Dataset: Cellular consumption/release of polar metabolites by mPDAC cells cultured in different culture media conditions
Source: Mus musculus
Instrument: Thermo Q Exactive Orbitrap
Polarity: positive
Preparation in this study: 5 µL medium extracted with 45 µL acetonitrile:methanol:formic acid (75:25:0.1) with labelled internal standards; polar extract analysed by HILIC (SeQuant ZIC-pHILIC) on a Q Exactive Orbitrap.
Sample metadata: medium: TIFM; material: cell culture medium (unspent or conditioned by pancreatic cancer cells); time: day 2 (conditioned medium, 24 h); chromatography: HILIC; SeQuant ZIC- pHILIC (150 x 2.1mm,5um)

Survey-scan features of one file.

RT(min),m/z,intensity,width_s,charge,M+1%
10.86,104.191,3.3e5,13,-,-
10.86,245.196,2.2e5,19,-,-
10.86,221.040,2.1e5,25,-,-
10.86,162.562,2.0e5,23,-,-
10.86,271.361,1.6e5,14,-,-
10.86,85.186,1.5e5,11,-,-
10.86,74.540,1.3e5,18,-,-
10.86,86.420,1.2e5,13,-,-
10.88,109.124,6.4e5,17,-,-
10.88,159.493,4.7e5,13,-,-
10.88,159.435,2.9e5,21,-,-
10.88,188.460,2.7e5,7,-,-
10.88,586.865,2.0e5,15,-,-
10.88,205.906,1.9e5,13,-,-
10.88,250.891,1.9e5,11,-,-
10.88,224.283,1.8e5,7,-,-
10.88,256.782,1.7e5,15,-,-
10.88,87.603,1.5e5,12,-,-
10.88,90.043,1.5e5,15,-,-
10.88,437.022,1.4e5,13,-,-
10.90,105.107,3.0e5,15,-,-
10.90,305.147,2.6e5,11,-,-
10.90,320.035,2.2e5,24,-,-
10.90,485.013,1.6e5,12,-,-
10.90,85.225,1.6e5,13,-,-
10.90,73.610,1.0e5,26,-,-
10.92,100.113,9.3e5,14,-,-
10.92,125.071,4.1e5,8,-,-
10.92,212.087,3.9e5,12,-,-
10.92,865.303,2.5e5,25,-,-
10.92,341.048,2.5e5,11,-,-
10.92,372.191,1.2e5,20,-,-
10.94,159.490,4.3e5,14,-,-
10.94,133.074,3.7e5,12,-,-
10.94,164.067,3.3e5,49,-,-
10.94,129.066,1.9e5,5,-,-
10.94,469.816,1.2e5,10,-,-
10.96,176.067,1.5e5,11,-,-
10.96,232.648,1.4e5,14,-,-
10.96,89.079,1.0e5,10,-,-
10.98,128.954,2.9e5,12,-,-
10.98,95.061,1.9e5,64,-,-
10.98,188.449,1.5e5,7,-,-
10.98,184.732,1.3e5,11,-,-
10.98,72.699,1.1e5,10,-,-
11.00,310.152,4.8e5,12,-,-
11.00,261.122,3.4e5,18,-,-
11.00,377.147,2.7e5,15,-,-
11.00,318.199,1.8e5,11,-,-
11.00,134.081,1.8e5,23,-,-
11.00,90.092,1.3e5,64,-,-
11.00,294.450,1.2e5,13,-,-
11.00,224.270,1.2e5,5,-,-
11.00,84.064,9.2e4,17,-,-
11.02,104.085,4.6e5,6,-,-
11.02,240.128,3.5e5,14,-,-
11.02,324.219,1.6e5,6,-,-
11.04,263.014,5.5e5,8,-,-
11.04,271.028,3.7e5,7,-,-
11.04,271.134,1.8e5,13,-,-
11.04,74.060,1.5e5,8,-,-
11.06,266.110,3.8e5,16,-,-
11.06,185.991,3.3e5,7,-,-
11.06,130.108,1.9e5,11,-,-
11.06,314.215,1.7e5,5,-,-
11.06,315.159,1.3e5,10,-,-
11.06,230.140,1.2e5,8,-,-
11.06,158.081,8.6e4,13,-,-
11.08,288.177,6.0e5,11,-,-
11.08,240.168,3.3e5,8,-,-
11.08,251.042,1.6e5,10,-,-
11.08,241.986,1.5e5,6,-,-
11.08,299.196,1.2e5,5,-,-
11.10,327.010,1.3e5,6,-,-
11.10,174.149,9.6e4,10,-,-
11.10,89.071,6.9e4,12,-,-
11.12,262.051,4.4e5,6,-,-
11.12,243.120,3.8e5,6,-,-
11.12,205.035,2.7e5,14,-,-
11.12,116.071,1.5e5,16,-,-
11.12,302.148,1.5e5,7,-,-
11.12,273.149,1.1e5,8,-,-
11.12,231.027,1.1e5,17,-,-
11.12,469.808,8.3e4,10,-,-
11.12,104.063,7.8e4,8,-,-
11.12,174.088,6.8e4,14,-,-
11.12,225.124,6.6e4,8,-,-
11.14,235.093,8.9e5,8,1,8
11.14,283.046,7.3e5,11,-,-
11.14,258.111,5.4e5,16,-,-
11.14,220.004,4.0e5,7,-,-
11.14,305.028,3.5e5,10,-,-
11.14,163.098,3.0e5,24,-,-
11.14,424.066,1.9e5,8,-,-
11.14,306.132,1.9e5,8,-,-
11.14,132.066,9.5e4,14,-,-
11.14,98.072,9.5e4,13,-,-
11.14,253.009,9.5e4,16,-,-
11.14,349.213,8.7e4,8,-,-
11.14,136.043,8.6e4,5,-,-
